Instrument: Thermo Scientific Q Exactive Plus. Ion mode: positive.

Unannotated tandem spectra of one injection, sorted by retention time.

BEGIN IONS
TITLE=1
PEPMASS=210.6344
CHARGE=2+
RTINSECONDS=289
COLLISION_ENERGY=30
72.0814 11
86.0969 8
122.0967 14
141.1023 8
150.0917 7
156.1155 21
164.6287 100
165.1303 29
187.6316 53
188.1334 11
END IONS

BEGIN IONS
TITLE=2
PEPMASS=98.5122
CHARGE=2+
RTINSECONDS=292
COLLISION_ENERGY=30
55.0550 22
57.9355 12
70.0656 15
71.0496 12
72.9377 18
79.0545 30
81.0703 100
87.0043 23
97.0098 12
113.9641 20
END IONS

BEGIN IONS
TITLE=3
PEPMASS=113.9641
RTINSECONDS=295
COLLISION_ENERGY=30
52.5429 100
93.4774 85
99.7484 96
END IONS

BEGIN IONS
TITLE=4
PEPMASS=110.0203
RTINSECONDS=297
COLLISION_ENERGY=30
69.7837 100
103.7295 45
END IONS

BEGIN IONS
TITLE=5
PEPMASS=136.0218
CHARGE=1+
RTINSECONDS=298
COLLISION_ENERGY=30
56.0983 40
56.7673 41
70.8900 42
78.6634 40
79.2970 46
136.0217 100
END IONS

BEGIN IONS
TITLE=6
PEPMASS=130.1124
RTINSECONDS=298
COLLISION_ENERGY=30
61.9701 70
73.0880 85
74.6281 78
104.6932 79
119.5411 100
END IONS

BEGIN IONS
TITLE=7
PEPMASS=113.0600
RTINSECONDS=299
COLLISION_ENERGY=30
52.0326 100
58.1158 94
58.9955 79
62.2952 94
70.3100 79
END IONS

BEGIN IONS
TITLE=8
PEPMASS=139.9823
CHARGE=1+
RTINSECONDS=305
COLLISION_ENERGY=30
55.9292 41
90.0023 36
116.9660 100
118.1382 36
139.9817 94
END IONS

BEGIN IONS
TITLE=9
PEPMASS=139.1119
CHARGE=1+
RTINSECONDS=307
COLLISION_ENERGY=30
67.9564 70
70.2378 94
83.9119 70
91.5521 67
97.4255 76
97.6183 65
116.9661 100
136.2576 80
END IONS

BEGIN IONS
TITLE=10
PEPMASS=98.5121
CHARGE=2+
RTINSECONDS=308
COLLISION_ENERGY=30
55.0548 20
57.9355 13
70.0656 12
71.0496 10
72.9375 11
79.0546 40
81.0702 100
87.0043 17
113.9638 16
115.9636 9
END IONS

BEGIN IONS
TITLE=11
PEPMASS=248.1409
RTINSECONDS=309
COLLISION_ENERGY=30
60.0815 57
61.0848 14
145.0845 6
146.0602 21
147.0637 33
188.0708 30
189.0742 100
190.0766 3
219.1133 27
248.1398 25
END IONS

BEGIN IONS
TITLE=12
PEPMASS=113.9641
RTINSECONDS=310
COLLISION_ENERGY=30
56.1831 61
61.8127 65
69.9926 86
69.9960 100
75.4912 59
END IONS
